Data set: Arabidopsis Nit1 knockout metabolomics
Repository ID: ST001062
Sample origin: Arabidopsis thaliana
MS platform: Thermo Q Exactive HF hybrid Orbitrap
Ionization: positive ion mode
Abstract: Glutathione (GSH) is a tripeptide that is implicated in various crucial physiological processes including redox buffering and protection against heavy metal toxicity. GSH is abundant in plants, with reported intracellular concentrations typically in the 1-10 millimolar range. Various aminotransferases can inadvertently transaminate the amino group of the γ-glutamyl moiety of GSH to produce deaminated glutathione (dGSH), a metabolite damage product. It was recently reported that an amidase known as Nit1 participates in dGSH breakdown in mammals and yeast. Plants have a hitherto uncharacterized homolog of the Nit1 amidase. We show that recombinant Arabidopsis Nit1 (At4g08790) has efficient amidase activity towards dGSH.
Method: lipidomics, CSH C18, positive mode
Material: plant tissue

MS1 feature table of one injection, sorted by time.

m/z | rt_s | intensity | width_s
170.4055 | 499 | 7.5e5 | 4
175.1484 | 499 | 6.7e5 | 4
435.3996 | 499 | 6.3e5 | 4
287.2737 | 499 | 6.1e5 | 5
215.1797 | 499 | 5.7e5 | 4
531.4932 | 500 | 2.3e6 | 5
743.6825 | 500 | 1.8e6 | 5
328.3086 | 500 | 8.4e5 | 5
179.4152 | 500 | 4.9e6 | 5
179.4203 | 500 | 2.9e6 | 5
721.9665 | 500 | 1.3e6 | 3
745.7074 | 500 | 1.1e6 | 4
543.4933 | 500 | 7.0e5 | 3
367.3367 | 500 | 5.9e5 | 5
261.2580 | 500 | 5.5e5 | 4
170.4098 | 500 | 5.3e5 | 4
1146.3498 | 500 | 5.0e5 | 2
463.4305 | 501 | 1.9e6 | 4
355.3364 | 501 | 1.1e6 | 3
712.4254 | 501 | 8.1e5 | 3
260.2457 | 501 | 7.4e5 | 3
712.6422 | 501 | 5.8e5 | 4
179.1697 | 501 | 5.6e6 | 5
477.4463 | 501 | 4.8e6 | 4
341.3207 | 501 | 4.7e6 | 4
381.3520 | 501 | 3.5e6 | 5
737.6006 | 501 | 3.5e6 | 5
327.3051 | 501 | 3.5e6 | 4
217.1953 | 501 | 3.2e6 | 5
863.6742 | 501 | 2.8e6 | 4
545.5088 | 501 | 1.8e6 | 4
245.2268 | 501 | 1.7e6 | 4
135.1170 | 501 | 1.4e6 | 5
271.2423 | 501 | 1.3e6 | 5
779.5854 | 501 | 1.2e6 | 3
421.3836 | 501 | 1.2e6 | 4
489.4460 | 501 | 1.1e6 | 5
721.9795 | 501 | 1.0e6 | 3
717.0186 | 501 | 8.3e5 | 5
180.4034 | 501 | 8.2e5 | 3
571.5248 | 501 | 6.9e5 | 4
551.4255 | 501 | 6.8e5 | 2
315.3051 | 501 | 5.8e5 | 2
573.5394 | 501 | 5.5e5 | 3
716.3121 | 501 | 5.4e5 | 4
180.4078 | 501 | 5.2e5 | 4
121.1014 | 501 | 5.0e5 | 2
145.1014 | 501 | 4.9e5 | 5
676.6042 | 502 | 4.8e6 | 4
700.6695 | 502 | 4.2e6 | 5
409.3834 | 502 | 4.1e6 | 4
720.6847 | 502 | 3.1e6 | 4
850.6186 | 502 | 3.0e6 | 3
163.1483 | 502 | 1.9e6 | 4
600.5595 | 502 | 1.3e6 | 4
449.4148 | 502 | 1.2e6 | 4
750.6279 | 502 | 9.8e5 | 6
532.4970 | 502 | 9.4e5 | 4
784.5494 | 502 | 8.5e5 | 4
693.8053 | 502 | 7.9e5 | 1
872.5771 | 502 | 6.8e5 | 3
147.1170 | 502 | 6.1e5 | 5
159.1170 | 502 | 5.6e5 | 5
128.0622 | 502 | 5.4e5 | 6
884.7347 | 502 | 5.5e5 | 2
698.5887 | 503 | 1.7e6 | 4
159.0306 | 503 | 7.7e5 | 3
144.1749 | 503 | 6.8e5 | 3
867.5370 | 503 | 5.3e5 | 2
214.0998 | 503 | 1.2e6 | 3
813.6600 | 503 | 7.0e5 | 3
245.3155 | 505 | 3.6e6 | 3
245.0655 | 505 | 3.6e6 | 3
245.5651 | 505 | 3.3e6 | 3
1007.2899 | 505 | 3.1e6 | 4
1031.2907 | 505 | 2.5e6 | 4
981.3726 | 505 | 2.4e6 | 3
245.0736 | 505 | 2.3e6 | 3
245.3236 | 505 | 2.2e6 | 3
245.8149 | 505 | 1.9e6 | 3
1050.3572 | 505 | 1.4e6 | 3
965.2547 | 505 | 1.3e6 | 3
245.8231 | 505 | 1.2e6 | 3
699.5921 | 505 | 8.8e5 | 3
225.0432 | 505 | 6.3e5 | 4
216.9231 | 505 | 6.2e5 | 10
131.1626 | 505 | 2.3e6 | 26
245.5731 | 505 | 2.1e6 | 3
1051.3596 | 505 | 1.7e6 | 3
1036.3440 | 505 | 5.4e5 | 2
679.6175 | 505 | 5.3e5 | 3
714.6562 | 506 | 5.3e6 | 5
226.9517 | 506 | 6.9e5 | 11
719.6120 | 507 | 9.8e5 | 4
869.6663 | 507 | 9.1e5 | 3
942.6565 | 507 | 2.1e6 | 4
697.6303 | 507 | 9.9e5 | 3
941.6531 | 509 | 2.6e6 | 5
638.5880 | 509 | 5.6e5 | 4
951.7388 | 509 | 5.3e5 | 4
696.6880 | 509 | 2.3e6 | 4
719.6736 | 509 | 6.0e5 | 4
216.1546 | 509 | 5.7e5 | 4
746.6824 | 509 | 5.4e5 | 4
279.1529 | 510 | 8.3e5 | 5
708.6883 | 510 | 7.1e5 | 3
660.6299 | 510 | 5.1e5 | 3
817.6121 | 511 | 5.4e6 | 4
795.6302 | 511 | 5.4e6 | 4
839.6684 | 511 | 7.3e5 | 4
895.6800 | 511 | 4.6e6 | 4
840.6885 | 511 | 1.3e6 | 4
893.7343 | 511 | 6.2e5 | 4
197.0811 | 511 | 6.2e5 | 4
882.7352 | 511 | 6.1e5 | 4
919.7598 | 511 | 5.3e5 | 4
897.6857 | 512 | 8.6e5 | 4
918.7561 | 512 | 7.5e5 | 4
325.2210 | 513 | 6.2e5 | 26
240.2689 | 513 | 1.2e6 | 4
836.7297 | 514 | 5.2e5 | 3
718.6874 | 514 | 8.0e5 | 3
870.6960 | 514 | 6.9e5 | 4
597.4890 | 514 | 3.3e6 | 3
599.5046 | 514 | 3.2e6 | 3
846.7202 | 514 | 4.9e5 | 2
522.5618 | 515 | 1.6e6 | 3
749.6232 | 515 | 7.1e5 | 6
766.6512 | 516 | 4.1e6 | 5
436.3426 | 516 | 6.3e5 | 26
710.6460 | 517 | 1.3e6 | 3
748.6142 | 517 | 5.8e5 | 5
1017.8496 | 517 | 5.5e5 | 4
747.6087 | 517 | 5.3e5 | 10
397.3836 | 517 | 6.5e5 | 10
141.0006 | 518 | 3.8e6 | 11
324.2174 | 518 | 2.5e6 | 43
626.5886 | 518 | 5.2e5 | 4
214.0994 | 518 | 1.3e6 | 3
214.1057 | 518 | 4.9e5 | 20
851.6745 | 519 | 5.0e5 | 5
712.6609 | 520 | 5.3e5 | 5
716.6720 | 521 | 4.3e6 | 4
675.5909 | 521 | 1.4e6 | 4
670.6359 | 521 | 1.3e6 | 4
1040.2839 | 521 | 1.0e6 | 4
792.6117 | 521 | 6.0e5 | 4
635.5983 | 521 | 4.9e5 | 4
926.7593 | 521 | 4.9e5 | 4
1016.8478 | 522 | 1.2e6 | 4
439.3941 | 522 | 6.6e5 | 4
191.1069 | 522 | 9.5e5 | 4
718.6831 | 522 | 8.8e5 | 6
739.6019 | 522 | 6.6e5 | 4
421.3836 | 522 | 5.3e5 | 4
751.6395 | 523 | 5.3e6 | 4
789.5954 | 523 | 1.5e6 | 3
750.6312 | 523 | 1.4e6 | 4
772.6141 | 523 | 1.2e6 | 5
209.0812 | 523 | 1.2e6 | 10
151.0756 | 523 | 5.9e5 | 4
920.3128 | 523 | 1.5e6 | 4
131.1626 | 524 | 2.1e6 | 5
150.0269 | 525 | 3.4e6 | 9
619.6188 | 526 | 4.3e6 | 3
659.6114 | 526 | 3.5e6 | 3
636.6455 | 526 | 1.3e6 | 3
409.3836 | 526 | 8.4e5 | 4
862.6188 | 526 | 7.5e5 | 4
704.6356 | 526 | 7.0e5 | 3
367.3365 | 526 | 6.6e5 | 4
393.2911 | 526 | 6.2e5 | 17
637.5570 | 526 | 5.8e5 | 4
758.5036 | 526 | 5.0e5 | 4
191.0707 | 527 | 8.9e5 | 10
722.7036 | 527 | 7.6e5 | 4
543.4934 | 529 | 5.1e5 | 5
214.0804 | 529 | 1.3e6 | 12
141.0006 | 530 | 4.4e6 | 7
131.1626 | 530 | 2.5e6 | 27
214.1022 | 530 | 1.6e6 | 24
1016.8480 | 531 | 7.2e5 | 6
828.7020 | 531 | 5.9e5 | 5
811.6964 | 531 | 5.1e5 | 6
263.8199 | 531 | 4.0e6 | 3
263.5698 | 531 | 3.6e6 | 3
264.0694 | 531 | 3.6e6 | 3
865.6896 | 531 | 3.6e6 | 3
1082.3139 | 531 | 3.3e6 | 3
1081.3110 | 531 | 2.8e6 | 4
263.8288 | 531 | 2.4e6 | 3
860.7339 | 531 | 2.3e6 | 3
264.3192 | 531 | 2.3e6 | 3
264.0784 | 531 | 2.3e6 | 3
263.5789 | 531 | 2.2e6 | 3
1105.3097 | 531 | 2.1e6 | 4
1124.3777 | 531 | 1.9e6 | 3
1057.4000 | 531 | 1.6e6 | 3
1039.2761 | 531 | 1.6e6 | 3
264.3283 | 531 | 1.4e6 | 3
